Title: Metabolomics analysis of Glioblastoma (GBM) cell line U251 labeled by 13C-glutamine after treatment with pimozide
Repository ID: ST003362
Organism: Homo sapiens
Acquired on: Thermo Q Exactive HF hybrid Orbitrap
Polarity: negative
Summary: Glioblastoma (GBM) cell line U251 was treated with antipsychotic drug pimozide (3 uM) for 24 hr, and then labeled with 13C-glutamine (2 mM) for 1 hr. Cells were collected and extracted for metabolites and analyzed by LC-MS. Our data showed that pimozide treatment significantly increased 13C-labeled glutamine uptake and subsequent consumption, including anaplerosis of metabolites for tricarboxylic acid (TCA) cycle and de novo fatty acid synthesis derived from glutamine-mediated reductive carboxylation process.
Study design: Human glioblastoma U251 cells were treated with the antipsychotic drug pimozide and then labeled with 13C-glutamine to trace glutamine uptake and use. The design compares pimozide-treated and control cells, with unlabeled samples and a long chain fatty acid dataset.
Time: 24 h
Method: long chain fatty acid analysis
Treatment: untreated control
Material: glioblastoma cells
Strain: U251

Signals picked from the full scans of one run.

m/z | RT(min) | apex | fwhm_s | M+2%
430.318 | 13.89 | 4.3e5 | 3 | -
433.318 | 13.89 | 5.1e6 | 3 | -
447.333 | 13.89 | 3.4e6 | 3 | 5
299.260 | 13.95 | 1.3e6 | 3 | -
363.222 | 13.96 | 6.1e5 | 6 | -
697.360 | 13.98 | 5.4e5 | 8 | -
241.218 | 13.99 | 6.4e6 | 3 | 2
255.234 | 14.01 | 5.4e5 | 6 | -
401.292 | 14.03 | 3.4e6 | 3 | 7
415.307 | 14.03 | 2.5e6 | 3 | 8
297.244 | 14.03 | 9.3e5 | 3 | -
277.218 | 14.03 | 3.6e5 | 4 | -
425.292 | 14.04 | 4.0e5 | 3 | -
492.347 | 14.07 | 2.8e6 | 3 | 6
327.234 | 14.08 | 1.1e7 | 3 | 3
390.269 | 14.08 | 1.1e6 | 5 | -
580.400 | 14.10 | 9.7e5 | 3 | 7
594.415 | 14.10 | 4.6e5 | 3 | 8
461.349 | 14.12 | 3.8e6 | 4 | 5
475.365 | 14.12 | 2.7e6 | 4 | -
458.350 | 14.12 | 4.2e5 | 4 | -
253.218 | 14.13 | 2.1e6 | 3 | -
372.313 | 14.17 | 5.4e5 | 3 | -
425.259 | 14.18 | 6.7e5 | 5 | -
425.291 | 14.18 | 1.6e6 | 3 | 6
439.307 | 14.18 | 1.3e6 | 3 | 7
303.233 | 14.19 | 1.9e7 | 3 | 3
653.303 | 14.19 | 6.1e5 | 5 | 9
371.221 | 14.19 | 5.9e5 | 3 | -
385.237 | 14.20 | 3.7e5 | 3 | -
659.527 | 14.21 | 4.6e5 | 3 | -
391.263 | 14.21 | 1.0e6 | 3 | 34
401.292 | 14.22 | 1.1e7 | 3 | 7
415.307 | 14.22 | 9.8e6 | 3 | 8
279.233 | 14.22 | 3.7e6 | 5 | -
398.292 | 14.22 | 1.0e6 | 3 | 7
459.333 | 14.30 | 4.7e5 | 5 | -
321.211 | 14.31 | 2.7e6 | 6 | -
349.276 | 14.32 | 4.6e5 | 3 | 9
340.286 | 14.36 | 3.9e5 | 3 | 7
303.234 | 14.38 | 1.2e6 | 4 | -
291.233 | 14.38 | 4.3e5 | 3 | 4
451.307 | 14.41 | 1.1e6 | 3 | -
465.323 | 14.41 | 7.4e5 | 3 | 7
325.275 | 14.41 | 7.1e5 | 3 | 6
457.318 | 14.41 | 5.4e5 | 3 | -
325.239 | 14.43 | 5.7e5 | 3 | -
401.291 | 14.43 | 3.5e5 | 4 | -
279.233 | 14.43 | 2.5e7 | 3 | -
559.474 | 14.43 | 3.5e5 | 2 | 13
281.239 | 14.44 | 1.0e6 | 3 | -
347.221 | 14.44 | 7.4e5 | 4 | -
351.222 | 14.44 | 1.1e6 | 6 | 6
361.237 | 14.44 | 5.5e5 | 3 | -
748.481 | 14.44 | 4.5e5 | 8 | -
379.159 | 14.44 | 4.2e5 | 3 | -
417.211 | 14.46 | 5.3e5 | 8 | -
267.233 | 14.46 | 2.3e6 | 3 | 2
375.312 | 14.46 | 9.2e5 | 3 | 5
361.296 | 14.46 | 4.2e5 | 3 | -
449.349 | 14.47 | 3.8e5 | 3 | -
329.249 | 14.50 | 5.1e6 | 3 | 3
299.260 | 14.51 | 1.1e6 | 3 | -
427.323 | 14.53 | 5.8e5 | 3 | -
593.407 | 14.56 | 4.3e5 | 3 | -
305.249 | 14.57 | 7.1e5 | 3 | 5
433.334 | 14.57 | 6.0e5 | 5 | -
279.233 | 14.58 | 2.7e6 | 3 | 4
784.997 | 14.64 | 3.1e6 | 3 | 12
799.012 | 14.64 | 8.0e5 | 3 | -
267.233 | 14.64 | 5.4e5 | 3 | -
242.176 | 14.66 | 4.0e5 | 3 | -
239.060 | 14.68 | 5.3e6 | 3 | -
223.029 | 14.68 | 1.2e6 | 3 | -
240.060 | 14.68 | 9.9e5 | 3 | -
507.122 | 14.68 | 6.5e5 | 3 | 30
241.056 | 14.68 | 5.4e5 | 3 | -
359.281 | 14.71 | 2.4e6 | 3 | 3
373.296 | 14.71 | 3.2e6 | 3 | -
349.252 | 14.74 | 7.7e5 | 3 | 35
569.516 | 14.74 | 2.3e6 | 2 | 9
439.197 | 14.74 | 6.3e5 | 2 | -
374.132 | 14.75 | 4.9e5 | 4 | -
416.285 | 14.75 | 5.5e5 | 4 | -
637.543 | 14.76 | 4.9e5 | 2 | -
355.158 | 14.76 | 6.9e6 | 4 | -
257.239 | 14.76 | 4.8e6 | 4 | 11
337.236 | 14.76 | 4.1e6 | 4 | -
305.249 | 14.76 | 3.0e6 | 3 | 2
323.221 | 14.76 | 2.5e6 | 5 | -
533.455 | 14.76 | 1.6e6 | 4 | -
513.479 | 14.76 | 1.6e6 | 3 | -
673.581 | 14.76 | 7.5e5 | 3 | -
353.217 | 14.76 | 5.9e5 | 4 | -
357.159 | 14.76 | 4.8e5 | 3 | -
441.323 | 14.76 | 4.8e5 | 3 | -
419.240 | 14.76 | 4.5e5 | 5 | -
427.307 | 14.76 | 4.0e5 | 3 | -
302.242 | 14.76 | 1.3e6 | 4 | -
353.163 | 14.76 | 3.8e5 | 3 | -
255.233 | 14.77 | 2.1e8 | 4 | -
511.473 | 14.77 | 2.0e7 | 3 | -
301.239 | 14.77 | 7.1e6 | 4 | -
594.396 | 14.77 | 1.2e6 | 3 | -
534.458 | 14.77 | 5.4e5 | 4 | -
186.114 | 14.77 | 3.9e5 | 5 | -
298.239 | 14.77 | 3.5e5 | 3 | -
356.160 | 14.77 | 1.9e6 | 4 | -
405.224 | 14.77 | 4.7e5 | 5 | -
585.365 | 14.79 | 3.9e5 | 3 | -
395.248 | 14.88 | 6.4e5 | 6 | -
329.249 | 14.88 | 4.5e6 | 3 | 3
401.328 | 14.90 | 1.1e6 | 4 | 5
387.312 | 14.90 | 5.8e5 | 4 | 6
653.303 | 14.91 | 1.3e6 | 4 | 8
242.177 | 14.91 | 1.1e6 | 3 | -
655.423 | 14.91 | 1.3e6 | 2 | 11
313.239 | 14.91 | 5.6e5 | 3 | -
341.270 | 15.00 | 5.5e5 | 3 | 3
403.307 | 15.05 | 8.1e5 | 3 | 5
417.323 | 15.05 | 5.4e5 | 3 | 6
355.265 | 15.08 | 1.2e6 | 3 | -
387.252 | 15.09 | 5.1e5 | 3 | -
611.506 | 15.09 | 3.4e5 | 2 | 15
305.249 | 15.09 | 2.4e7 | 3 | 4
373.237 | 15.09 | 7.8e5 | 3 | -
399.312 | 15.11 | 1.5e6 | 4 | 5
385.296 | 15.11 | 1.4e6 | 4 | 4
621.548 | 15.14 | 4.0e5 | 5 | 14
365.253 | 15.15 | 4.4e5 | 3 | -
563.505 | 15.19 | 6.2e6 | 3 | 11
381.174 | 15.19 | 2.0e6 | 3 | 9
363.252 | 15.19 | 1.8e6 | 4 | -
585.487 | 15.19 | 9.2e5 | 3 | -
281.249 | 15.19 | 9.7e7 | 4 | 4
327.254 | 15.19 | 4.0e6 | 4 | 5
349.237 | 15.19 | 1.6e6 | 5 | 5
285.262 | 15.19 | 5.7e5 | 4 | -
699.617 | 15.21 | 1.3e6 | 3 | 13
453.335 | 15.21 | 5.8e5 | 3 | -
460.365 | 15.22 | 5.3e5 | 3 | 4
477.380 | 15.23 | 2.8e6 | 3 | 6
463.365 | 15.23 | 4.0e6 | 3 | 5
639.559 | 15.25 | 5.2e5 | 3 | 14
403.307 | 15.27 | 4.7e6 | 3 | 5
417.323 | 15.27 | 4.0e6 | 3 | 5
393.278 | 15.27 | 4.7e5 | 3 | 31
400.307 | 15.27 | 4.1e5 | 3 | -
691.506 | 15.28 | 6.2e5 | 4 | 13
399.252 | 15.30 | 4.6e5 | 3 | -
331.265 | 15.30 | 1.6e7 | 3 | 4
467.339 | 15.30 | 6.0e5 | 3 | 9
453.323 | 15.30 | 8.5e5 | 3 | -
269.249 | 15.32 | 2.1e6 | 4 | 3
381.338 | 15.40 | 4.8e5 | 4 | 4
396.349 | 15.41 | 6.8e5 | 3 | 4
499.365 | 15.44 | 4.8e5 | 3 | 7
678.300 | 15.48 | 7.0e5 | 3 | 9
681.299 | 15.48 | 9.3e6 | 3 | 9
695.315 | 15.48 | 5.2e6 | 3 | 9
698.286 | 15.48 | 5.1e5 | 4 | 10
753.230 | 15.48 | 4.3e5 | 4 | 16
282.252 | 15.48 | 4.2e5 | 4 | -
319.265 | 15.50 | 1.3e6 | 3 | 4
269.249 | 15.50 | 5.9e6 | 3 | 2
307.265 | 15.57 | 4.5e6 | 3 | 5
429.339 | 15.58 | 1.5e6 | 4 | 15
717.522 | 15.61 | 1.5e6 | 3 | 13
731.537 | 15.61 | 6.7e5 | 3 | 13
307.265 | 15.65 | 7.5e6 | 3 | 5
331.265 | 15.73 | 1.6e6 | 3 | 5
295.265 | 15.82 | 1.2e6 | 3 | 2
357.280 | 15.82 | 3.0e6 | 3 | 5
307.265 | 15.84 | 2.0e6 | 3 | 5
705.522 | 15.87 | 5.2e5 | 3 | 11
763.565 | 15.88 | 3.7e5 | 3 | 13
473.283 | 15.89 | 3.7e6 | 10 | -
403.344 | 15.99 | 4.5e5 | 3 | 4
333.280 | 15.99 | 9.1e5 | 4 | 4
401.268 | 16.13 | 5.6e5 | 3 | 7
333.281 | 16.13 | 2.0e7 | 3 | 6
379.285 | 16.13 | 5.1e5 | 4 | 7
415.283 | 16.13 | 3.8e5 | 3 | 8
387.312 | 16.15 | 8.8e5 | 3 | -
617.554 | 16.15 | 4.9e5 | 2 | 12
401.328 | 16.16 | 9.8e5 | 3 | -
625.579 | 16.16 | 1.2e6 | 3 | 11
377.283 | 16.16 | 6.7e5 | 2 | -
467.229 | 16.17 | 3.6e5 | 3 | -
567.537 | 16.18 | 1.0e7 | 4 | 9
383.190 | 16.18 | 6.0e6 | 3 | 7
285.270 | 16.18 | 2.9e6 | 4 | -
365.268 | 16.18 | 2.7e6 | 4 | -
351.252 | 16.18 | 2.0e6 | 4 | 2
590.522 | 16.18 | 4.4e5 | 4 | -
329.270 | 16.18 | 6.6e6 | 4 | 3
326.271 | 16.19 | 5.4e5 | 4 | -
283.265 | 16.19 | 1.2e8 | 4 | -
473.283 | 16.19 | 1.7e6 | 5 | -
366.271 | 16.19 | 5.9e5 | 4 | -
